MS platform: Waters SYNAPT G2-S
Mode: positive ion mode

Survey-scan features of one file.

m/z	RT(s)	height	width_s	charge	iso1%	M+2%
126.972	326	1.5e3	190	-	-	-
112.956	326	1.3e3	125	-	-	-
181.933	326	1.2e3	113	-	-	-
209.928	326	1.1e3	101	-	-	-
222.959	326	6.7e2	146	-	-	-
137.097	326	4.7e2	36	-	-	-
159.957	326	4.3e2	76	-	-	-
343.132	326	3.3e2	20	-	-	-
220.935	326	3.3e2	56	-	-	-
286.921	330	1.1e3	104	-	-	-
433.138	330	1.0e3	23	-	-	-
403.102	330	7.3e2	23	-	-	-
197.917	330	5.9e2	84	-	-	-
179.917	330	5.7e2	149	-	-	-
168.103	330	4.6e2	28	-	-	-
171.100	330	3.3e2	36	-	-	-
181.073	335	5.1e2	32	-	-	-
287.918	335	3.9e2	68	-	-	-
108.082	335	3.6e2	20	-	-	-
209.050	338	7.8e2	25	-	-	-
130.050	338	6.6e2	57	-	-	-
232.989	338	5.7e2	41	-	-	-
273.167	338	4.0e2	20	-	-	-
246.894	338	3.9e2	16	-	-	-
124.965	338	3.5e2	73	-	-	-
327.167	343	3.2e2	28	-	-	-
239.091	346	1.7e3	25	-	-	-
165.070	350	1.6e3	25	-	-	-
105.070	350	1.6e3	78	-	-	-
473.198	350	1.5e3	17	-	-	-
196.976	350	1.5e3	24	-	-	-
205.087	350	1.1e3	17	-	-	-
181.103	350	1.1e3	28	-	-	-
467.187	350	9.2e2	29	-	-	-
152.986	350	8.7e2	49	-	-	-
154.968	350	8.6e2	20	-	-	-
209.116	350	8.2e2	37	-	-	-
461.142	355	1.4e3	20	-	-	-
214.987	355	1.3e3	57	-	-	-
187.112	355	6.3e2	41	-	-	-
435.160	358	1.8e3	32	-	-	-
385.147	358	1.7e3	29	-	-	-
125.987	358	1.3e3	313	-	-	-
247.093	363	1.5e3	17	-	-	-
236.168	363	1.0e3	52	-	-	-
301.076	363	6.7e2	36	-	-	-
215.125	363	5.3e2	45	-	-	-
161.097	367	1.8e3	29	-	-	-
161.060	367	1.5e3	37	-	-	-
560.307	367	1.5e3	24	-	-	-
469.204	367	1.3e3	37	-	-	-
193.086	367	1.1e3	17	-	-	-
299.199	367	1.1e3	58	-	-	-
235.095	367	9.5e2	13	-	-	-
217.122	367	8.3e2	95	-	-	-
311.146	372	1.6e3	16	-	-	-
429.171	372	1.4e3	20	-	-	-
187.148	372	1.3e3	79	-	-	-
274.113	372	8.8e2	32	-	-	-
181.086	372	7.5e2	29	-	-	-
499.213	372	6.4e2	54	-	-	-
315.177	375	1.8e3	12	-	-	-
311.163	375	1.8e3	37	-	-	-
299.202	375	1.4e3	58	-	-	-
118.066	375	1.3e3	61	-	-	-
471.218	375	1.1e3	37	-	-	-
479.187	375	8.6e2	41	-	-	-
283.119	375	6.6e2	29	-	-	-
210.115	375	6.5e2	44	-	-	-
185.116	375	6.5e2	54	-	-	-
163.112	375	4.5e2	71	-	-	-
323.183	379	9.8e2	61	-	-	-
381.191	379	8.6e2	44	-	-	-
309.167	379	7.2e2	102	-	-	-
249.148	384	9.6e2	46	-	-	-
427.193	384	8.0e2	25	-	-	-
375.138	384	6.4e2	17	-	-	-
305.172	384	6.4e2	49	-	-	-
207.068	384	5.4e2	58	-	-	-
107.086	387	1.7e3	41	-	-	-
249.110	387	1.4e3	25	-	-	-
451.161	387	1.2e3	34	-	-	-
409.183	387	1.0e3	74	-	-	-
233.079	387	1.0e3	54	-	-	-
221.154	387	9.6e2	82	-	-	-
363.178	387	9.1e2	58	-	-	-
205.122	387	9.1e2	42	-	-	-
390.123	387	8.4e2	17	-	-	-
251.163	387	8.2e2	46	-	-	-
337.163	387	6.9e2	37	-	-	-
307.151	387	6.9e2	49	-	-	-
339.178	387	6.4e2	42	-	-	-
173.097	387	5.9e2	37	-	-	-
314.175	392	1.5e3	29	-	-	-
449.177	392	1.4e3	49	-	-	-
247.169	392	1.4e3	37	-	-	-
135.081	392	1.2e3	24	-	-	-
109.102	392	1.2e3	49	-	-	-
391.209	392	1.0e3	58	-	-	-
316.158	392	9.2e2	17	-	-	-
177.128	392	8.5e2	66	-	-	-
351.214	392	8.1e2	46	-	-	-
277.179	392	6.0e2	62	-	-	-
395.238	392	5.6e2	58	-	-	-
469.196	392	4.7e2	42	-	-	-
483.217	396	1.2e3	58	-	-	-
319.152	396	1.2e3	44	-	-	-
553.261	396	9.9e2	58	-	-	-
231.137	396	8.9e2	66	-	-	-
301.141	396	7.2e2	29	-	-	-
498.172	401	1.7e3	20	-	-	-
235.170	401	1.5e3	34	-	-	-
263.163	401	1.2e3	44	-	-	-
175.111	404	1.4e3	12	-	-	-
337.252	404	1.2e3	20	-	-	-
119.086	408	1.7e3	73	-	-	-
147.117	408	1.6e3	49	-	-	-
521.227	408	1.4e3	29	-	-	-
465.210	408	1.1e3	17	-	-	-
539.282	408	6.3e2	32	-	-	-
169.102	408	5.0e2	41	-	-	-
265.179	412	1.1e3	54	-	-	-
291.157	412	1.0e3	71	-	-	-
365.193	412	8.8e2	49	-	-	-
249.184	412	6.2e2	49	-	-	-
213.146	416	1.6e3	24	-	-	-
455.223	416	9.7e2	41	-	-	-
377.230	416	7.2e2	32	-	-	-
265.142	416	6.7e2	17	-	-	-
301.215	416	4.5e2	25	-	-	-
199.148	421	1.5e3	20	-	-	-
173.133	421	1.3e3	79	-	-	-
196.977	421	9.6e2	17	-	-	-
214.986	421	9.5e2	17	-	-	-
479.225	421	8.3e2	36	-	-	-
170.996	421	6.0e2	20	-	-	-
110.009	421	4.2e2	48	-	-	-
163.149	424	1.4e3	32	-	-	-
308.207	424	1.2e3	20	-	-	-
353.247	424	8.2e2	37	-	-	-
467.223	424	5.0e2	49	-	-	-
537.264	424	4.6e2	37	-	-	-
469.240	433	4.3e2	37	-	-	-
143.981	433	3.9e2	88	-	-	-
156.890	436	8.7e2	73	-	-	-
533.310	436	6.5e2	37	-	-	-
191.180	436	5.9e2	32	-	-	-
249.145	436	3.8e2	32	-	-	-
406.172	436	3.2e2	40	-	-	-
297.242	436	2.7e2	40	-	-	-
117.960	441	1.1e3	171	-	-	-
197.917	441	7.3e2	85	-	-	-
217.886	441	4.2e2	33	-	-	-
419.203	444	5.3e2	16	-	-	-
219.174	444	4.4e2	32	-	-	-
193.130	444	4.4e2	36	-	-	-
315.176	444	3.5e2	28	-	-	-
295.189	444	2.4e2	56	-	-	-
227.127	449	2.3e2	33	-	-	-
449.251	453	1.7e3	16	-	-	-
323.182	453	1.6e3	28	-	-	-
493.275	453	5.8e2	37	-	-	-
140.994	453	5.1e2	65	-	-	-
100.013	453	3.6e2	25	-	-	-
287.101	453	2.9e2	64	-	-	-
827.423	453	2.4e2	28	-	-	-
209.117	457	1.8e3	20	-	-	-
112.967	457	6.4e2	93	-	-	-
215.890	457	5.6e2	125	-	-	-
101.965	457	2.4e2	43	-	-	-
261.151	457	1.8e2	28	-	-	-
367.210	461	8.3e2	15	-	-	-
317.136	461	5.5e2	20	-	-	-
245.100	461	3.1e2	41	-	-	-
311.184	461	3.0e2	23	-	-	-
144.993	461	2.4e2	25	-	-	-
261.128	461	2.2e2	45	-	-	-
195.088	461	1.5e2	32	-	-	-
293.171	464	9.1e2	23	-	-	-
102.955	464	5.9e2	118	-	-	-
156.043	464	3.8e2	48	-	-	-
371.163	469	9.2e2	28	-	-	-
288.922	469	5.2e2	68	-	-	-
414.270	469	3.8e2	45	-	-	-
311.219	469	2.9e2	28	-	-	-
268.298	469	1.7e2	25	-	-	-
259.166	473	7.7e2	45	-	-	-
371.160	473	6.9e2	28	-	-	-
291.195	473	2.4e2	40	-	-	-
437.345	473	2.0e2	16	-	-	-
239.161	477	1.2e3	20	-	-	-
337.237	477	8.4e2	21	-	-	-
245.151	477	4.7e2	20	-	-	-
261.146	477	4.1e2	40	-	-	-
186.187	477	3.6e2	16	-	-	-
385.292	477	3.5e2	28	-	-	-
110.072	477	2.0e2	53	-	-	-
314.846	477	1.9e2	36	-	-	-
253.142	481	1.1e3	12	-	-	-
285.204	481	1.1e3	23	-	-	-
